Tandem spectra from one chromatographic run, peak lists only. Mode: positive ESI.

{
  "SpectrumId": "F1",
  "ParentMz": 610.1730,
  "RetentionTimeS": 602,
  "mz": [149.0471, 221.0869, 222.0841, 225.0398, 227.2047, 267.0013, 281.0509, 285.0076, 299.0628, 299.3148, 310.3153, 355.0745, 356.0723, 357.0689],
  "RelativeIntensity": [34, 46, 24, 21, 27, 59, 46, 53, 60, 24, 31, 100, 54, 45]
}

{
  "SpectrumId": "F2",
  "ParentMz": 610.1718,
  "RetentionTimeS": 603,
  "mz": [147.0671, 149.0479, 221.0856, 239.0980, 267.0005, 281.0510, 282.2755, 285.0132, 299.0665, 300.0624, 355.0723, 356.0711, 357.0695, 400.9832],
  "RelativeIntensity": [20, 32, 36, 32, 49, 35, 23, 38, 33, 26, 100, 31, 24, 18]
}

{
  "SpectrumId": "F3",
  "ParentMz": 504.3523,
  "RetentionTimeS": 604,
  "mz": [104.9923, 175.1471, 184.8928, 235.0575, 291.1123, 292.1176, 347.1781, 348.1816, 357.1813, 403.2424, 404.2408, 405.2394, 459.3045, 460.3033],
  "RelativeIntensity": [8, 10, 12, 16, 69, 12, 100, 29, 10, 18, 15, 15, 21, 12]
}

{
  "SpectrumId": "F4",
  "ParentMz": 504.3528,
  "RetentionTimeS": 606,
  "mz": [129.9884, 186.9964, 193.7762, 235.0532, 291.1155, 347.1807, 348.1861, 403.2346, 404.2455, 423.2120, 459.2974, 460.2923, 501.3545, 502.3845],
  "RelativeIntensity": [12, 9, 8, 18, 60, 100, 28, 18, 10, 12, 18, 13, 12, 12]
}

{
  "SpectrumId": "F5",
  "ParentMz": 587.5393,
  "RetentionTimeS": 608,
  "mz": [177.1240, 236.9837, 239.0484, 258.9861, 291.8844, 331.7645, 344.0091, 372.2267, 373.8897, 518.9035, 520.2550, 521.2889, 546.3217, 585.9009],
  "RelativeIntensity": [82, 84, 75, 80, 69, 74, 72, 82, 82, 77, 69, 100, 72, 95]
}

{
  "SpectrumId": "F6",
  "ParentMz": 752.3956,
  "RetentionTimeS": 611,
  "mz": [127.1096, 173.1589, 379.7029, 671.3846, 671.6165, 685.4241, 691.5095, 709.3799, 710.3846, 711.3749, 711.4651, 712.3854, 712.4601, 750.5402],
  "RelativeIntensity": [9, 8, 9, 13, 8, 12, 10, 100, 50, 52, 12, 36, 15, 9]
}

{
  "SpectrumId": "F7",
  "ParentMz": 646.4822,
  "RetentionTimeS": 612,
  "mz": [133.0861, 171.1415, 175.1212, 267.0031, 284.8041, 294.0188, 314.2687, 329.2056, 361.3698, 366.3806, 413.1879, 480.2742, 565.4224, 579.4092],
  "RelativeIntensity": [74, 77, 77, 95, 76, 77, 97, 76, 79, 74, 73, 100, 77, 90]
}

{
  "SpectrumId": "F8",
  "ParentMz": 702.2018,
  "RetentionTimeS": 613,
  "mz": [223.0658, 225.0448, 267.0013, 281.0515, 285.0159, 299.0647, 341.0195, 355.0736, 356.0741, 359.0320, 371.1036, 372.1058, 429.0935, 445.1144],
  "RelativeIntensity": [36, 29, 24, 31, 23, 41, 28, 100, 32, 33, 29, 17, 33, 18]
}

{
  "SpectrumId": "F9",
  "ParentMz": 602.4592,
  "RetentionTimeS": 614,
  "mz": [101.0607, 119.0625, 130.1703, 133.0837, 255.2190, 319.1237, 393.1535, 433.2809, 439.1451, 515.2639, 519.2619, 520.2643, 600.9000, 602.4654],
  "RelativeIntensity": [11, 12, 10, 10, 10, 11, 10, 10, 11, 11, 100, 35, 10, 96]
}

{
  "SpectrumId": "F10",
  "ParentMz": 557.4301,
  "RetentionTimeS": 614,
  "mz": [209.9307, 210.1497, 218.0844, 255.2329, 256.1695, 282.2786, 285.0450, 322.9067, 385.2480, 477.8748, 479.8939, 496.5191, 519.2571, 554.3915],
  "RelativeIntensity": [86, 70, 77, 90, 68, 88, 74, 71, 70, 71, 68, 68, 100, 77]
}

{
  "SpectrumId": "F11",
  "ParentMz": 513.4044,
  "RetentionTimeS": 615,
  "mz": [99.0395, 104.9983, 150.1349, 155.8013, 164.9238, 184.8888, 186.9973, 257.2572, 266.8952, 291.8906, 302.8529, 346.8689, 432.1710, 485.3409],
  "RelativeIntensity": [39, 42, 37, 37, 37, 100, 55, 55, 38, 59, 42, 41, 41, 42]
}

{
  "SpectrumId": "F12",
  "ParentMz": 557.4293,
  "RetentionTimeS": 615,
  "mz": [129.9884, 133.0925, 137.1352, 164.1483, 226.0342, 242.8414, 254.2456, 254.2742, 255.2307, 289.9167, 349.1838, 372.1645, 413.2632, 555.3747],
  "RelativeIntensity": [57, 75, 79, 67, 54, 69, 86, 56, 100, 67, 57, 60, 62, 73]
}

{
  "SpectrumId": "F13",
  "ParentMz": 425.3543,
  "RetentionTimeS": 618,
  "mz": [132.9848, 149.1402, 156.8830, 164.9980, 175.0287, 261.1087, 319.2865, 343.1324, 344.0419, 353.0369, 385.1834, 413.9269, 423.2148, 425.3601],
  "RelativeIntensity": [6, 8, 6, 7, 6, 6, 7, 9, 6, 7, 8, 6, 7, 100]
}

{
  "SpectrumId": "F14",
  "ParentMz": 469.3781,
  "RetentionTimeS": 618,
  "mz": [159.1201, 177.1106, 184.8886, 184.9043, 208.9753, 270.2845, 271.2433, 291.8977, 305.1659, 329.1687, 341.9427, 385.1720, 387.1863, 391.2074],
  "RelativeIntensity": [50, 50, 96, 64, 49, 61, 61, 58, 51, 62, 50, 100, 70, 67]
}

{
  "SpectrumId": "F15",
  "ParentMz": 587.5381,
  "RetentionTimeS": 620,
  "mz": [109.1009, 163.1106, 173.1369, 185.8863, 205.1381, 243.2198, 291.9655, 315.1589, 403.3430, 406.2757, 485.7970, 505.3847, 574.6881, 584.5453],
  "RelativeIntensity": [91, 61, 66, 71, 67, 63, 83, 64, 69, 70, 63, 66, 100, 63]
}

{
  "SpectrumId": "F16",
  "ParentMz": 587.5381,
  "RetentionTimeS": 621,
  "mz": [162.1368, 162.9151, 185.1603, 212.1781, 226.8901, 267.0056, 269.9249, 291.2557, 330.7903, 335.2647, 419.2923, 479.7324, 501.3202, 551.8984],
  "RelativeIntensity": [78, 77, 78, 98, 78, 88, 78, 100, 82, 90, 83, 78, 88, 77]
}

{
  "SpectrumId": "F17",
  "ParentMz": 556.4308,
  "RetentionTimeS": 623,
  "mz": [125.0865, 133.0885, 184.9145, 254.9823, 255.0045, 267.0093, 282.2756, 282.8205, 373.0981, 435.9129, 477.7836, 478.8774, 500.3732, 554.3835],
  "RelativeIntensity": [68, 99, 64, 66, 64, 61, 100, 72, 61, 74, 67, 63, 62, 59]
}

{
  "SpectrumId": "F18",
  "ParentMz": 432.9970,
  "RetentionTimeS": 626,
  "mz": [79.9529, 104.9920, 105.9915, 129.9820, 151.9683, 184.8903, 186.8993, 186.9967, 247.9789, 267.2792, 268.9964, 274.0280, 430.3094, 431.2756],
  "RelativeIntensity": [14, 71, 12, 12, 14, 49, 14, 100, 12, 12, 21, 13, 14, 13]
}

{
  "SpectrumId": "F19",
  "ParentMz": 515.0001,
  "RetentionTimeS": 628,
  "mz": [104.9926, 174.1075, 184.8904, 185.0072, 186.9977, 233.1889, 266.8971, 269.0002, 270.0069, 294.8898, 329.2463, 348.8963, 360.1962, 513.4197],
  "RelativeIntensity": [42, 11, 57, 12, 100, 13, 16, 31, 14, 11, 11, 13, 12, 50]
}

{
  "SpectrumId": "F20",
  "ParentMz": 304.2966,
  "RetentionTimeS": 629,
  "mz": [91.0531, 105.9919, 113.0566, 127.0388, 151.0831, 186.1210, 207.8028, 212.2413, 212.8786, 213.2448, 214.2415, 234.0891, 243.1411, 287.0787],
  "RelativeIntensity": [23, 8, 7, 8, 9, 7, 7, 100, 6, 19, 5, 7, 7, 4]
}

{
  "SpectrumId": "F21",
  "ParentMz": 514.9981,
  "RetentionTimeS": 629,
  "mz": [104.9921, 128.9556, 129.9886, 137.0968, 184.8919, 186.9981, 188.0008, 266.8992, 269.0001, 269.0373, 269.9999, 348.8996, 369.8008, 513.4225],
  "RelativeIntensity": [63, 8, 8, 9, 44, 100, 24, 16, 72, 9, 10, 9, 9, 19]
}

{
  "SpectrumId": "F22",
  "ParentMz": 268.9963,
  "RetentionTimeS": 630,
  "mz": [50.9991, 104.9607, 104.9927, 105.9965, 106.9977, 164.9281, 184.8917, 184.9815, 185.8962, 186.9985, 196.0855, 238.1658, 239.1550, 252.1852],
  "RelativeIntensity": [7, 9, 100, 13, 6, 6, 11, 6, 6, 16, 8, 7, 6, 7]
}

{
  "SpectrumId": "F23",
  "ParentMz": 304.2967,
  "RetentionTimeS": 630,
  "mz": [62.0380, 73.0243, 91.0545, 92.0593, 107.0514, 113.0652, 154.0334, 162.9142, 184.8884, 191.1108, 212.2400, 213.2401, 287.2005, 302.1852],
  "RelativeIntensity": [4, 7, 14, 5, 8, 9, 9, 8, 5, 9, 100, 7, 6, 6]
}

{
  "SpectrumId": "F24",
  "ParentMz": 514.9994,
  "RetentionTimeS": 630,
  "mz": [104.9930, 129.9853, 149.0590, 184.1705, 184.8511, 184.8925, 185.8921, 186.9980, 187.9999, 189.0016, 227.0003, 266.8924, 269.0022, 270.0097],
  "RelativeIntensity": [40, 4, 4, 5, 4, 26, 4, 100, 15, 4, 4, 6, 59, 10]
}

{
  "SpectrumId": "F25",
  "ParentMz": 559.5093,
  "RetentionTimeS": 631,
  "mz": [184.8924, 187.0039, 190.0818, 212.9956, 228.9886, 230.0008, 230.9548, 240.9210, 244.9626, 269.0030, 475.2240, 478.9767, 556.9766, 557.4489],
  "RelativeIntensity": [39, 86, 44, 48, 100, 49, 49, 42, 57, 93, 43, 51, 42, 85]
}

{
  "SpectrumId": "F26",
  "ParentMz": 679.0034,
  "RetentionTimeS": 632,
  "mz": [104.9929, 186.9987, 266.8952, 269.0036, 270.0029, 348.9045, 351.0088, 433.0175, 439.2048, 495.2725, 551.3380, 607.4007, 608.4080, 663.4620],
  "RelativeIntensity": [27, 56, 17, 100, 9, 14, 15, 15, 10, 11, 12, 13, 9, 9]
}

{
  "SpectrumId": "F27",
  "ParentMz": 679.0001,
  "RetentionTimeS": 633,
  "mz": [104.9944, 186.9994, 228.9915, 266.8988, 269.0035, 270.0069, 271.0053, 348.9024, 351.0032, 433.0138, 495.2665, 551.3288, 607.3927, 608.4093],
  "RelativeIntensity": [8, 54, 6, 11, 100, 10, 7, 8, 7, 19, 8, 8, 9, 6]
}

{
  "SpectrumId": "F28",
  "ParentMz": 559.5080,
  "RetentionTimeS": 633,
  "mz": [97.9908, 129.9869, 162.9502, 172.9011, 184.8951, 187.0082, 201.1868, 228.9878, 244.9569, 253.9796, 266.9008, 311.8126, 464.4486, 531.0746],
  "RelativeIntensity": [26, 22, 25, 24, 23, 29, 33, 100, 33, 26, 25, 24, 23, 30]
}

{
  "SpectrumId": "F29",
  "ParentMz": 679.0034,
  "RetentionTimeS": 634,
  "mz": [104.9920, 186.9993, 188.0017, 266.8945, 269.0040, 270.0062, 348.8986, 351.0100, 430.9012, 433.0084, 495.2701, 551.3326, 607.3942, 664.4739],
  "RelativeIntensity": [14, 56, 4, 9, 100, 12, 8, 8, 11, 14, 3, 7, 6, 3]
}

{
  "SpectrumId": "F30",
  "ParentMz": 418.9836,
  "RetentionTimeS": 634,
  "mz": [51.0135, 104.9928, 105.9986, 120.1512, 133.0989, 153.0382, 172.9863, 175.0346, 184.8904, 186.9974, 195.0627, 254.9917, 269.0111, 362.8757],
  "RelativeIntensity": [13, 100, 10, 10, 10, 10, 27, 10, 29, 86, 10, 17, 20, 11]
}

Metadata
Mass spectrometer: impact
Preparation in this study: Sea surface water extracted on C18 or carbon solid phase; aerosol collected as sea spray; injections of 5-20 uL; reversed-phase LC on Bruker maXis Impact QTOF.
Extract: C18 solid-phase filter
Method: injection 20 uL
Material: sea surface water
Study: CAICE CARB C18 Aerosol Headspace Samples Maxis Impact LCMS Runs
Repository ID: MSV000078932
